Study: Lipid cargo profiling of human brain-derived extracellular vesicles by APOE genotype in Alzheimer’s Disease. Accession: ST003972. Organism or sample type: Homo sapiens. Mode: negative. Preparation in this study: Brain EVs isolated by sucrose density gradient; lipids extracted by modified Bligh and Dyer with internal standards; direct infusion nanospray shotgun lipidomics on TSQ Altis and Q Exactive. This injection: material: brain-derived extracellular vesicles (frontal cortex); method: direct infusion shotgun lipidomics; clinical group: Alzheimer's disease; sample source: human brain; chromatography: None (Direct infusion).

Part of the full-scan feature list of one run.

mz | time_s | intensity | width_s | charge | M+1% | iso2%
885.551 | 13 | 7.6e6 | 48 | 1 | 53 | -
795.551 | 13 | 3.7e6 | 48 | - | - | -
904.620 | 13 | 2.5e6 | 48 | - | - | -
860.639 | 13 | 1.7e6 | 44 | - | - | -
907.639 | 13 | 1.4e6 | 49 | - | - | -
916.656 | 13 | 1.2e6 | 49 | - | - | -
847.646 | 13 | 1.1e6 | 43 | 1 | 24 | -
857.519 | 13 | 1.0e6 | 48 | - | - | -
797.548 | 13 | 1.0e6 | 48 | - | - | -
903.644 | 13 | 8.9e5 | 48 | - | - | -
766.517 | 13 | 7.8e5 | 48 | - | - | -
823.583 | 13 | 6.8e5 | 37 | - | - | -
891.645 | 13 | 6.0e5 | 44 | - | - | -
817.580 | 13 | 5.6e5 | 48 | - | - | -
933.654 | 13 | 5.2e5 | 48 | - | - | -
846.641 | 13 | 4.3e5 | 30 | - | - | -
846.550 | 13 | 4.2e5 | 48 | - | - | -
824.575 | 13 | 4.0e5 | 48 | 1 | 56 | -
821.631 | 13 | 2.9e5 | 37 | - | - | -
762.522 | 13 | 2.9e5 | 47 | - | - | -
865.655 | 13 | 2.9e5 | 27 | - | - | -
914.640 | 13 | 2.1e5 | 61 | - | - | -
901.546 | 13 | 2.1e5 | 14 | - | - | -
888.624 | 14 | 5.0e6 | 48 | 1 | 54 | -
600.513 | 14 | 4.7e6 | 48 | - | - | -
766.540 | 14 | 7.7e5 | 37 | - | - | -
883.535 | 14 | 6.2e5 | 48 | 1 | 54 | -
874.655 | 14 | 4.8e5 | 31 | 1 | 59 | -
727.548 | 14 | 4.6e5 | 31 | - | - | -
919.638 | 14 | 4.6e5 | 48 | - | - | -
864.570 | 14 | 4.4e5 | 44 | 1 | 29 | -
879.608 | 14 | 2.7e5 | 35 | - | - | -
859.663 | 14 | 2.6e5 | 25 | - | - | -
780.534 | 14 | 2.3e5 | 29 | - | - | -
793.536 | 14 | 2.9e5 | 45 | - | - | -
794.569 | 14 | 2.2e5 | 25 | - | - | -
769.535 | 15 | 1.8e6 | 48 | - | - | -
844.644 | 15 | 1.5e6 | 44 | - | - | -
771.533 | 15 | 6.2e5 | 37 | - | - | -
796.561 | 15 | 4.1e5 | 24 | - | - | -
806.548 | 15 | 4.0e5 | 35 | - | - | -
941.806 | 15 | 3.0e5 | 48 | - | - | -
910.554 | 15 | 2.8e5 | 48 | - | - | -
852.506 | 15 | 2.6e5 | 25 | - | - | -
863.640 | 15 | 2.5e5 | 31 | - | - | -
736.506 | 15 | 2.4e5 | 30 | - | - | -
602.519 | 15 | 2.4e5 | 24 | - | - | -
877.674 | 15 | 2.4e5 | 31 | - | - | -
849.549 | 15 | 2.3e5 | 78 | - | - | -
913.582 | 16 | 3.2e5 | 48 | - | - | -
863.566 | 17 | 7.6e5 | 48 | - | - | -
773.535 | 17 | 6.0e5 | 78 | - | - | -
576.954 | 17 | 3.6e5 | 48 | - | - | -
802.521 | 17 | 2.5e5 | 48 | - | - | -
840.575 | 17 | 2.7e5 | 26 | - | - | -
942.809 | 17 | 2.0e5 | 42 | - | - | -
909.551 | 18 | 4.6e5 | 48 | - | - | -
862.554 | 20 | 2.6e5 | 78 | - | - | -
992.923 | 20 | 2.1e5 | 26 | - | - | -
914.585 | 20 | 1.9e5 | 76 | - | - | -
682.591 | 20 | 1.4e6 | 48 | - | - | -
749.535 | 20 | 3.7e5 | 48 | - | - | -
824.546 | 20 | 3.5e5 | 48 | - | - | -
852.576 | 20 | 1.8e5 | 49 | 1 | 52 | -
575.958 | 21 | 2.3e5 | 19 | - | - | -
894.626 | 22 | 2.0e5 | 35 | - | - | -
671.268 | 22 | 1.2e6 | 48 | - | - | -
858.523 | 22 | 6.0e5 | 48 | 1 | 27 | -
584.952 | 22 | 4.8e5 | 48 | - | - | -
802.561 | 22 | 2.8e5 | 78 | - | - | -
624.954 | 22 | 2.7e5 | 61 | 1 | 58 | -
825.548 | 22 | 2.0e5 | 48 | - | - | -
840.575 | 35 | 2.2e5 | 10 | - | - | -
888.566 | 47 | 2.6e5 | 18 | - | - | -
796.561 | 52 | 3.1e5 | 8 | - | - | -
784.551 | 56 | 4.0e5 | 78 | - | - | -
848.544 | 56 | 3.8e5 | 78 | - | - | -
673.482 | 57 | 4.6e5 | 78 | - | - | -
815.565 | 57 | 4.6e5 | 31 | - | - | -
840.576 | 57 | 3.0e5 | 31 | - | - | -
888.566 | 57 | 2.3e5 | 9 | - | - | -
619.416 | 57 | 2.3e5 | 13 | - | - | -
908.642 | 58 | 2.8e5 | 31 | - | - | -
788.545 | 59 | 1.4e7 | 31 | 1 | 46 | 11
834.530 | 59 | 4.3e6 | 31 | 1 | 73 | 28
786.530 | 59 | 2.7e6 | 78 | 1 | 44 | -
838.561 | 59 | 1.3e6 | 80 | - | - | -
816.577 | 59 | 1.2e6 | 78 | - | - | -
810.529 | 59 | 9.9e5 | 80 | 1 | 50 | -
701.513 | 59 | 9.7e5 | 80 | - | - | -
760.514 | 59 | 9.4e5 | 80 | 1 | 50 | -
814.562 | 59 | 8.9e5 | 30 | - | - | -
812.546 | 59 | 5.7e5 | 80 | - | - | -
866.592 | 59 | 3.2e5 | 30 | 1 | 68 | -
842.593 | 59 | 2.8e5 | 17 | - | - | -
841.581 | 59 | 2.0e5 | 7 | - | - | -
813.549 | 65 | 2.8e5 | 31 | - | - | -
888.565 | 69 | 2.3e5 | 15 | - | - | -
796.561 | 70 | 2.9e5 | 17 | - | - | -
800.545 | 71 | 2.6e5 | 30 | - | - | -
839.564 | 74 | 6.6e5 | 80 | - | - | -
888.566 | 76 | 2.1e5 | 7 | - | - | -
840.575 | 83 | 2.6e5 | 6 | - | - | -
747.498 | 92 | 1.9e5 | 13 | 1 | 44 | -
885.550 | 93 | 6.2e6 | 13 | 1 | 55 | 15
888.624 | 93 | 3.6e6 | 13 | 1 | 53 | 22
906.635 | 93 | 1.9e6 | 13 | 1 | 51 | 13
904.619 | 93 | 1.6e6 | 13 | 1 | 60 | -
902.640 | 93 | 1.2e6 | 13 | 1 | 60 | -
857.519 | 93 | 9.0e5 | 13 | - | - | -
916.656 | 93 | 8.6e5 | 13 | 1 | 53 | -
747.519 | 93 | 7.2e5 | 13 | 1 | 42 | -
814.561 | 93 | 6.5e5 | 14 | - | - | -
793.600 | 93 | 6.3e5 | 9 | - | - | -
863.566 | 93 | 6.1e5 | 9 | - | - | -
861.643 | 93 | 6.0e5 | 13 | - | - | -
845.648 | 93 | 5.4e5 | 15 | - | - | -
883.535 | 93 | 5.3e5 | 13 | - | - | -
920.651 | 93 | 4.9e5 | 15 | - | - | -
848.639 | 93 | 4.6e5 | 13 | - | - | -
750.545 | 93 | 4.5e5 | 16 | - | - | -
817.580 | 93 | 4.4e5 | 14 | - | - | -
893.622 | 93 | 4.4e5 | 9 | - | - | -
849.643 | 93 | 4.0e5 | 15 | - | - | -
861.550 | 93 | 3.5e5 | 13 | - | - | -
837.549 | 93 | 3.5e5 | 6 | - | - | -
909.550 | 93 | 3.4e5 | 13 | 1 | 56 | -
886.608 | 93 | 3.0e5 | 13 | 1 | 53 | -
784.550 | 93 | 2.9e5 | 13 | - | - | -
913.582 | 93 | 2.9e5 | 13 | - | - | -
848.544 | 93 | 2.8e5 | 13 | - | - | -
727.548 | 93 | 2.4e5 | 9 | - | - | -
876.625 | 93 | 2.2e5 | 13 | - | - | -
879.607 | 93 | 2.1e5 | 9 | - | - | -
960.937 | 93 | 2.1e5 | 73 | - | - | -
800.545 | 93 | 2.1e5 | 16 | - | - | -
933.536 | 93 | 2.0e5 | 9 | - | - | -
759.519 | 93 | 2.0e5 | 9 | - | - | -
905.658 | 93 | 1.9e5 | 12 | - | - | -
655.508 | 93 | 1.8e5 | 13 | - | - | -
699.497 | 95 | 2.2e5 | 14 | - | - | -
802.561 | 95 | 2.2e5 | 14 | - | - | -
724.989 | 95 | 2.1e5 | 3 | - | - | -
812.545 | 95 | 4.3e5 | 14 | - | - | -
864.570 | 95 | 3.0e5 | 13 | - | - | -
921.654 | 95 | 2.9e5 | 13 | - | - | -
793.536 | 95 | 2.1e5 | 14 | - | - | -
727.509 | 95 | 1.8e5 | 13 | - | - | -
862.655 | 96 | 9.9e5 | 13 | - | - | -
892.619 | 96 | 8.1e5 | 13 | - | - | -
918.635 | 96 | 5.5e5 | 13 | - | - | -
891.644 | 96 | 4.2e5 | 13 | - | - | -
933.654 | 96 | 3.6e5 | 13 | - | - | -
761.517 | 96 | 3.5e5 | 13 | - | - | -
878.604 | 96 | 3.1e5 | 14 | - | - | -
796.561 | 96 | 2.9e5 | 12 | - | - | -
864.650 | 96 | 2.8e5 | 5 | - | - | -
806.548 | 96 | 2.4e5 | 13 | 1 | 56 | 100
758.534 | 96 | 2.4e5 | 13 | - | - | -
976.931 | 96 | 2.3e5 | 24 | - | - | -
821.631 | 96 | 2.2e5 | 13 | - | - | -
931.520 | 96 | 2.0e5 | 14 | - | - | -
774.530 | 96 | 2.0e5 | 8 | - | - | -
842.593 | 96 | 1.9e5 | 13 | - | - | -
790.553 | 97 | 1.3e6 | 14 | - | - | -
725.997 | 97 | 2.8e5 | 14 | - | - | -
866.592 | 97 | 2.4e5 | 14 | - | - | -
693.471 | 97 | 2.0e5 | 14 | - | - | -
713.996 | 98 | 2.3e5 | 4 | 2 | 43 | -
712.989 | 98 | 1.9e5 | 8 | - | - | -
835.534 | 99 | 2.6e6 | 14 | - | - | -
858.523 | 99 | 4.0e5 | 13 | - | - | -
725.494 | 99 | 3.1e5 | 13 | - | - | -
846.549 | 99 | 2.4e5 | 13 | - | - | -
713.494 | 99 | 2.3e5 | 13 | - | - | -
840.575 | 99 | 2.1e5 | 14 | - | - | -
953.841 | 99 | 2.1e5 | 44 | - | - | -
738.503 | 99 | 1.9e5 | 13 | - | - | -
726.502 | 100 | 3.1e5 | 4 | 2 | 79 | -
838.561 | 101 | 1.1e6 | 14 | - | - | -
701.513 | 101 | 7.0e5 | 13 | - | - | -
773.535 | 101 | 4.3e5 | 14 | - | - | -
884.539 | 101 | 2.8e5 | 13 | - | - | -
824.546 | 101 | 2.6e5 | 13 | - | - | -
813.549 | 101 | 2.4e5 | 13 | - | - | -
712.487 | 101 | 2.1e5 | 9 | - | - | -
849.548 | 101 | 2.0e5 | 4 | - | - | -
865.655 | 101 | 1.9e5 | 13 | - | - | -
888.567 | 101 | 1.9e5 | 6 | - | - | -
796.561 | 110 | 2.3e5 | 5 | - | - | -
559.953 | 111 | 2.1e5 | 9 | - | - | -
724.487 | 111 | 2.0e5 | 6 | 2 | 86 | -
609.950 | 111 | 1.9e5 | 6 | - | - | -
712.487 | 111 | 1.9e5 | 4 | 2 | 78 | -
659.947 | 111 | 1.8e5 | 8 | - | - | -
788.545 | 112 | 1.0e7 | 5 | - | - | -
886.554 | 112 | 3.1e6 | 5 | 1 | 28 | -
906.635 | 112 | 1.7e6 | 5 | 1 | 56 | -
904.619 | 112 | 1.6e6 | 5 | - | - | -
601.516 | 112 | 1.5e6 | 23 | - | - | -
